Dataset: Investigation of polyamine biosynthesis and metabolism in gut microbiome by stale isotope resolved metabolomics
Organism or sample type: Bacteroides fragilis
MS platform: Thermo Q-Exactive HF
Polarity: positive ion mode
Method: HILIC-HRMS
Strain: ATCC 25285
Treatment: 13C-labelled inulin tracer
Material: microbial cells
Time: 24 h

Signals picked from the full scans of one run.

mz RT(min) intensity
350.234 16.55 5.8e5
523.342 16.55 5.1e5
174.107 16.55 4.2e5
174.861 16.55 4.0e5
125.082 16.55 3.4e5
158.092 16.56 5.9e5
174.985 16.57 1.1e6
130.103 16.57 4.6e5
189.098 16.58 2.6e5
60.056 16.59 1.1e6
175.253 16.59 8.5e5
128.095 16.59 5.1e5
175.102 16.59 4.9e5
71.069 16.59 2.9e5
146.092 16.61 3.2e6
188.090 16.61 8.5e5
131.095 16.61 8.1e5
113.090 16.61 6.1e5
85.077 16.61 5.0e5
110.071 16.61 3.4e5
219.109 16.61 3.3e5
59.061 16.62 2.5e6
84.081 16.62 2.3e6
114.055 16.62 2.3e6
386.206 16.62 1.2e6
177.123 16.62 1.0e6
144.100 16.62 3.2e5
181.139 16.63 8.1e5
171.088 16.63 6.9e5
221.629 16.63 3.1e5
130.092 16.64 5.7e5
130.182 16.64 4.8e5
116.082 16.64 4.4e5
148.108 16.65 1.0e6
116.071 16.65 8.4e5
130.012 16.68 3.1e5
175.128 16.69 1.5e6
114.055 16.70 2.2e6
84.081 16.70 2.1e6
175.091 16.70 3.5e5
194.117 16.70 3.0e5
127.104 16.70 2.5e5
71.069 16.70 3.0e5
147.587 16.71 7.3e5
130.092 16.71 4.3e5
175.134 16.74 3.8e5
175.280 16.79 3.6e5
174.959 16.79 2.8e5
175.128 16.81 1.0e6
114.092 16.81 7.1e5
70.066 16.82 3.1e6
371.212 16.83 4.5e5
175.104 16.83 2.6e5
175.251 16.84 6.1e5
70.066 16.84 2.6e6
84.081 16.84 1.3e6
197.101 16.84 4.6e5
174.988 16.84 3.7e5
104.071 16.87 1.4e6
128.082 16.87 1.0e6
70.066 16.89 2.2e6
84.081 16.89 1.1e6
175.128 16.89 7.0e5
131.095 16.89 2.5e5
70.066 16.95 1.5e6
114.092 16.95 6.3e5
104.071 16.96 1.5e6
175.128 16.97 4.9e5
113.108 16.97 3.5e5
222.112 16.97 3.1e5
70.066 16.98 1.2e6
175.250 16.98 5.3e5
128.071 16.98 9.0e5
74.097 17.02 5.1e5
174.988 17.03 4.0e5
104.071 17.03 1.7e6
175.128 17.03 3.6e5
189.134 17.05 3.2e5
60.045 17.06 2.6e5
175.128 17.10 3.2e5
104.071 17.10 1.7e6
112.087 17.10 1.1e6
215.127 17.11 7.9e5
128.071 17.11 7.1e5
214.120 17.11 3.4e5
84.081 17.15 8.3e5
128.071 17.15 6.8e5
114.055 17.16 3.7e5
59.061 17.16 3.1e6
127.098 17.17 2.7e6
84.081 17.17 7.9e5
200.114 17.17 4.4e5
214.117 17.17 3.0e5
127.098 17.22 2.3e6
271.151 17.22 2.8e6
74.097 17.22 4.5e5
224.128 17.23 7.4e5
128.071 17.23 6.3e5
84.081 17.24 7.4e5
114.092 17.24 6.5e5
147.113 17.27 1.0e6
128.071 17.29 5.3e5
127.098 17.30 1.7e6
245.144 17.30 7.4e5
114.092 17.30 7.0e5
130.159 17.30 4.3e5
147.113 17.32 1.1e6
111.092 17.33 3.9e5
112.087 17.34 5.5e5
111.092 17.35 4.1e5
127.098 17.36 1.2e6
130.159 17.36 4.5e5
74.097 17.36 4.3e5
130.159 17.38 3.9e5
111.092 17.39 3.7e5
84.081 17.40 5.8e5
59.061 17.40 3.0e6
133.097 17.43 2.4e5
86.061 17.44 2.5e5
59.061 17.45 3.1e6
147.113 17.45 1.3e6
320.171 17.45 9.8e5
114.092 17.45 6.8e5
101.079 17.45 5.1e5
130.159 17.45 4.9e5
131.082 17.45 3.1e5
202.130 17.45 2.9e5
84.081 17.46 5.5e5
101.079 17.47 4.6e5
116.071 17.49 3.3e5
59.061 17.50 3.0e6
114.092 17.52 6.5e5
84.081 17.52 5.9e5
112.087 17.52 3.9e5
128.071 17.52 4.3e5
112.087 17.54 3.8e5
84.081 17.54 5.2e5
59.061 17.55 3.0e6
86.061 17.55 2.6e5
130.159 17.55 4.5e5
101.080 17.55 4.1e5
133.097 17.55 2.6e5
128.071 17.56 4.1e5
114.092 17.57 6.8e5
74.097 17.57 4.5e5
116.071 17.58 3.2e5
133.097 17.58 2.6e5
86.061 17.59 2.7e5
74.097 17.61 4.4e5
59.061 17.62 2.8e6
111.092 17.63 3.6e5
116.071 17.66 2.9e5
114.092 17.66 6.3e5
86.061 17.66 2.6e5
59.061 17.67 2.7e6
59.061 17.69 2.9e6
84.081 17.70 4.4e5
74.097 17.70 4.4e5
130.159 17.70 4.2e5
128.071 17.70 3.7e5
114.092 17.71 5.3e5
59.061 17.72 2.7e6
59.061 17.72 2.8e6
127.098 17.72 5.0e5
101.079 17.72 4.8e5
74.097 17.73 4.4e5
74.097 17.74 4.6e5
128.071 17.74 3.5e5
116.071 17.74 3.0e5
86.061 17.75 2.6e5
59.061 17.78 2.8e6
114.092 17.78 6.5e5
84.081 17.79 4.2e5
59.061 17.80 2.9e6
127.098 17.80 4.2e5
86.061 17.81 2.4e5
84.081 17.83 3.9e5
128.071 17.83 3.3e5
133.097 17.83 2.7e5
127.098 17.83 4.0e5
112.087 17.83 2.5e5
114.092 17.84 6.1e5
59.061 17.86 2.8e6
74.097 17.87 4.3e5
127.098 17.88 3.9e5
84.081 17.88 3.8e5
59.061 17.89 2.7e6
130.159 17.89 4.4e5
128.071 17.92 2.9e5
59.061 17.92 2.8e6
132.113 17.93 4.4e5
147.587 17.94 1.3e6
130.097 17.95 6.3e5
127.098 17.96 3.3e5
84.081 17.96 3.7e5
131.082 17.96 2.7e5
133.097 17.97 2.8e5
103.132 17.97 2.5e5
132.113 17.98 6.2e5
130.098 18.02 5.9e5
74.097 18.02 4.5e5
116.071 18.03 2.9e5
114.092 18.03 6.3e5
74.097 18.04 4.5e5
147.587 18.04 1.4e6
132.113 18.04 7.0e5
113.108 18.04 4.3e5
84.081 18.04 3.8e5
86.061 18.04 2.5e5
59.061 18.05 2.8e6
294.167 18.06 9.1e5
84.081 18.11 3.0e5
59.061 18.12 2.3e6
132.113 18.12 6.5e5
130.098 18.13 5.5e5
84.081 18.14 3.0e5
101.079 18.16 4.5e5
86.061 18.16 2.5e5
84.081 18.16 2.9e5
133.097 18.17 2.7e5
84.081 18.19 3.1e5
59.061 18.20 2.6e6
147.113 18.20 1.0e6
114.092 18.20 6.4e5
130.159 18.20 4.4e5
86.060 18.20 2.6e5
74.097 18.20 4.4e5
131.082 18.24 2.8e5
59.061 18.25 2.4e6
59.061 18.27 2.5e6
114.092 18.28 5.8e5
74.097 18.28 4.1e5
59.061 18.30 2.3e6
59.061 18.31 2.4e6
74.097 18.31 4.1e5
59.061 18.34 2.4e6
114.092 18.36 6.2e5
130.098 18.36 5.1e5
74.097 18.36 4.3e5
86.061 18.36 2.6e5
59.061 18.36 2.5e6
84.081 18.36 2.9e5
59.061 18.37 2.3e6
74.097 18.37 4.3e5
59.061 18.38 2.4e6
104.071 18.38 2.3e6
133.097 18.38 3.0e5
84.081 18.38 2.8e5
103.131 18.42 2.7e5
133.097 18.42 2.6e5
59.061 18.43 2.4e6
59.061 18.44 2.4e6
130.098 18.44 4.5e5
74.097 18.45 4.6e5
89.079 18.45 3.0e5
59.061 18.48 2.5e6
145.108 18.48 8.1e5
86.061 18.48 2.7e5
133.097 18.48 2.6e5
133.097 18.49 2.8e5
59.061 18.51 2.2e6
86.061 18.52 2.5e5
59.061 18.52 2.4e6
133.097 18.53 2.5e5
59.061 18.53 2.3e6
145.108 18.54 1.1e6
147.113 18.54 9.8e5
130.097 18.54 4.5e5
116.071 18.54 2.8e5
130.097 18.55 4.6e5
145.108 18.58 1.1e6
130.097 18.58 4.6e5
86.061 18.58 2.6e5
133.097 18.58 2.6e5
59.061 18.59 2.3e6
116.071 18.59 2.9e5
84.081 18.59 2.7e5
59.061 18.60 2.0e6
114.092 18.60 6.1e5
133.097 18.60 2.6e5
147.113 18.61 9.2e5
103.131 18.63 2.7e5
130.098 18.64 4.4e5
133.097 18.64 2.9e5
147.113 18.65 9.5e5
59.061 18.66 2.2e6
130.097 18.67 4.6e5
86.060 18.67 2.7e5
59.061 18.69 2.3e6
86.061 18.69 2.6e5
131.082 18.72 2.5e5
84.081 18.72 2.4e5
145.108 18.73 1.3e6
133.097 18.73 2.6e5
114.092 18.74 5.6e5
130.097 18.74 4.8e5
86.060 18.74 2.4e5
59.061 18.75 2.5e6
145.108 18.75 1.1e6
133.097 18.75 2.6e5
131.082 18.75 2.4e5
86.061 18.77 2.4e5
114.092 18.79 5.5e5
101.079 18.80 4.4e5
101.080 18.80 4.4e5
74.097 18.80 4.3e5
86.061 18.80 2.8e5
59.061 18.81 2.2e6
147.113 18.81 8.7e5
133.097 18.85 2.6e5
59.061 18.86 1.9e6
133.097 18.88 2.5e5
59.061 18.88 2.4e6
86.061 18.89 2.4e5
74.097 18.90 4.5e5
111.092 18.92 4.2e5
59.061 18.93 2.0e6
114.092 18.93 5.6e5
133.097 18.93 2.8e5
131.082 18.93 2.6e5
59.061 18.95 2.2e6
130.098 18.95 6.4e5
74.097 18.95 4.6e5
114.092 18.97 5.7e5
86.061 18.97 2.4e5
133.097 18.97 2.7e5
114.092 18.98 5.6e5
59.061 18.99 2.1e6
59.061 19.01 2.1e6
86.061 19.02 2.4e5
59.061 19.03 1.9e6
130.159 19.07 3.3e5
133.097 19.09 2.4e5
59.061 19.10 2.1e6
111.092 19.10 3.7e5
59.061 19.12 1.9e6
114.092 19.12 5.9e5
74.097 19.12 4.8e5
59.061 19.15 2.1e6
111.092 19.16 4.1e5
59.061 19.16 2.0e6
59.061 19.21 1.9e6
59.061 19.22 2.1e6
130.159 19.22 3.7e5
59.061 19.24 2.0e6
101.080 19.26 4.3e5
59.061 19.28 2.1e6
147.113 19.30 7.6e5
114.092 19.30 5.5e5
111.092 19.30 4.4e5
133.097 19.30 2.5e5
131.082 19.30 2.5e5
89.080 19.31 2.7e5
133.097 19.35 2.6e5
114.092 19.36 5.4e5
147.113 19.41 7.5e5
114.092 19.41 5.7e5
112.087 19.41 2.6e5
101.079 19.44 4.6e5
59.061 19.46 1.9e6
74.097 19.46 4.4e5
74.097 19.47 4.7e5
112.087 19.47 2.9e5
74.097 19.56 5.1e5
114.092 19.57 5.6e5
112.087 19.57 3.1e5
130.098 19.59 2.2e6
59.061 19.59 1.8e6
113.108 19.59 4.8e5
74.097 19.62 4.7e5
74.097 19.63 4.4e5
131.082 19.65 2.4e5
59.061 19.66 1.8e6
111.092 19.66 4.5e5
112.087 19.67 2.9e5
114.092 19.67 5.4e5
74.097 19.69 4.9e5
59.061 19.69 1.8e6
114.092 19.71 5.4e5
59.061 19.72 1.8e6
284.197 19.72 4.3e5
112.087 19.73 2.8e5
59.061 19.79 1.6e6
59.061 19.80 1.9e6
59.061 19.82 1.9e6
112.087 19.82 2.6e5
103.131 19.82 2.4e5
74.097 19.83 5.0e5
59.061 19.84 1.5e6
114.092 19.84 5.1e5
74.097 19.86 4.4e5
111.092 19.87 4.6e5
112.087 19.89 2.4e5
59.061 19.90 1.7e6
59.061 19.92 1.8e6
74.097 19.94 5.2e5
114.092 19.94 4.9e5
112.087 19.94 2.6e5
59.061 19.99 1.7e6
130.159 19.99 3.2e5
